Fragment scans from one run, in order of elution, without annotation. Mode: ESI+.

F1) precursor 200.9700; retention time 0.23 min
84.9597	20
116.9881	6
134.9986	22
144.9829	4
153.0092	8
162.9936	26
172.9779	14
190.9884	100
191.9893	12
200.9725	27

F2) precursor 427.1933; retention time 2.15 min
52.9222	4
70.0653	7
136.0753	12
140.9942	5
247.1309	8
427.1939	100

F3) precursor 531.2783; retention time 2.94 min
70.0652	5
86.0960	17
91.9108	6
91.9159	6
120.0804	12
180.9728	5
266.7555	6
294.8176	5
453.9618	6
531.2794	100

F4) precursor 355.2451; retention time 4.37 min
99.0132	2
105.0697	2
107.0847	2
112.8952	2
134.0311	2
135.1157	2
137.0590	3
145.1006	3
147.1161	2
159.1155	3
355.2436	100

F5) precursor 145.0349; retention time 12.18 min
62.9294	8
84.9597	12
97.0075	7
103.9552	4
121.9660	39
122.0191	100

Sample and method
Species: Mus musculus
MS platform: Q Exactive
Treatment: MV
Method: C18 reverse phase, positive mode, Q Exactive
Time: post stress
Material: stool
Sleep: ad libitum
Strain: C57BL/6N
Extract: methanol-water (1:1)
Latitude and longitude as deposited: 42.06 N, 87.67 W
Data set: ONR Primary - Stool
